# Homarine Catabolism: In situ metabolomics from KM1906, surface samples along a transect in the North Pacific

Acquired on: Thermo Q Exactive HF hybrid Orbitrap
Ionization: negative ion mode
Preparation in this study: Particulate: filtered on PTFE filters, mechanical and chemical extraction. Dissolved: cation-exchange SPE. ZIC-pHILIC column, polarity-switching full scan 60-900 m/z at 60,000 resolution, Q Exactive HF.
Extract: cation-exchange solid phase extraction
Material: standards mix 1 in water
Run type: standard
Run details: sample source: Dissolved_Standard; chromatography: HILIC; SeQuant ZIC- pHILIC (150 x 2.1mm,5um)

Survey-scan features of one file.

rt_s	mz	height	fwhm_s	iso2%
521	138.066	9.9e4	4	-
521	185.082	9.1e4	7	-
521	177.077	9.1e4	5	-
521	111.019	7.3e4	31	-
521	223.798	6.9e4	24	-
521	137.035	6.0e4	9	-
522	216.830	9.3e4	26	-
522	164.035	8.8e4	25	-
522	113.060	7.0e4	30	-
522	188.093	6.3e4	23	-
522	80.916	5.4e4	12	-
523	217.108	1.6e5	80	-
523	192.911	7.3e4	66	-
523	219.087	7.3e4	18	-
523	158.016	6.6e4	7	-
524	125.035	8.3e4	6	-
524	199.097	7.4e4	26	-
524	134.046	6.3e4	6	-
524	221.800	6.0e4	12	-
524	116.034	5.8e4	14	-
526	96.977	2.5e5	39	-
526	238.025	1.1e5	10	-
527	212.834	1.5e5	15	-
527	229.181	1.0e5	9	-
527	61.017	8.2e4	14	-
528	383.123	1.1e5	14	-
528	141.091	7.3e4	22	-
530	61.001	3.1e5	27	-
530	78.966	6.3e4	14	-
531	214.832	1.7e5	43	-
531	74.990	5.8e4	5	-
532	181.069	3.4e5	19	-
532	199.134	5.8e4	11	-
533	202.048	3.3e5	17	-
533	242.041	1.4e5	19	-
533	354.032	1.3e5	15	-
533	146.985	8.1e4	15	-
533	258.921	6.9e4	12	-
533	102.063	6.8e4	36	-
533	206.163	6.7e4	32	-
